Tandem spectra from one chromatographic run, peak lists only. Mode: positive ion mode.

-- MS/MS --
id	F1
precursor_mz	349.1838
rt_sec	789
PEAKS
131.980(3)
135.085(3)
164.145(3)
184.073(16)
267.229(3)
271.744(3)
282.274(3)
303.229(3)
343.297(4)
349.182(100)

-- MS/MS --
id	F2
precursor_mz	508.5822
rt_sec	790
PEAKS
150.133(3)
256.296(5)
257.252(2)
374.238(3)
467.317(2)
467.350(3)
492.548(3)
506.467(2)
506.546(3)
508.581(100)

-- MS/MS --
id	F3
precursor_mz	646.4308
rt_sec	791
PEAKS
150.127(13)
262.143(19)
280.153(17)
414.261(20)
474.273(17)
477.320(16)
586.414(27)
644.413(25)
644.538(13)
646.429(100)

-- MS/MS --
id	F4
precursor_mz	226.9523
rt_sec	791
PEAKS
111.114(72)
128.151(67)
157.096(97)
158.965(69)
161.968(77)
163.947(65)
184.204(85)
185.210(72)
186.956(72)
186.986(100)

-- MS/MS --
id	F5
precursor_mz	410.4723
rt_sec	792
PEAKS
169.114(4)
199.140(3)
204.097(4)
240.276(3)
264.276(3)
265.281(4)
304.211(3)
343.279(4)
408.365(5)
410.473(100)

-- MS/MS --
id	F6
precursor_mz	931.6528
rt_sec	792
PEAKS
158.962(9)
171.064(12)
397.965(9)
477.320(100)
478.321(44)
479.322(16)
495.565(13)
558.488(8)
850.709(8)
929.516(11)

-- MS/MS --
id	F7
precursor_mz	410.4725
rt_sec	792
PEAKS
150.131(4)
183.114(4)
184.086(6)
187.228(4)
215.175(4)
264.267(4)
265.274(4)
331.678(5)
390.339(4)
410.471(100)

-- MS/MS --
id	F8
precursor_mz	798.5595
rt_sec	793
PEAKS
120.079(3)
134.096(5)
136.112(100)
137.114(18)
150.127(5)
174.950(3)
184.074(25)
217.103(4)
437.265(3)
466.312(5)

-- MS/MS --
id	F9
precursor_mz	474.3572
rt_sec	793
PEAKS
116.053(6)
153.056(9)
172.115(15)
253.070(8)
270.971(6)
310.316(5)
362.232(12)
472.109(6)
472.486(7)
474.354(100)

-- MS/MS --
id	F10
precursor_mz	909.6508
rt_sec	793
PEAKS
245.097(12)
248.241(15)
270.309(13)
432.882(15)
466.535(25)
477.318(17)
494.583(18)
522.625(25)
523.586(13)
909.642(100)

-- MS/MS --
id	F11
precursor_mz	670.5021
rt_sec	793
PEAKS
172.111(30)
217.106(85)
218.105(18)
466.111(28)
468.104(17)
544.890(13)
558.376(23)
615.611(16)
667.481(12)
670.501(100)

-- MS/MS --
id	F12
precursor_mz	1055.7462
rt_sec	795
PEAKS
393.296(100)
394.296(25)
471.123(9)
666.453(8)
685.436(99)
686.441(47)
687.439(13)
776.542(10)
972.647(8)
1055.744(29)

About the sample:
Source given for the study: mixed oral bacterial isolates
Mass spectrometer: maXis
Preparation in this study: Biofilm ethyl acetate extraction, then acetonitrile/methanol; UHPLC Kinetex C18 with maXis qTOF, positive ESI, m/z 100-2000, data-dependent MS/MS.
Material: biofilm extract
Dataset: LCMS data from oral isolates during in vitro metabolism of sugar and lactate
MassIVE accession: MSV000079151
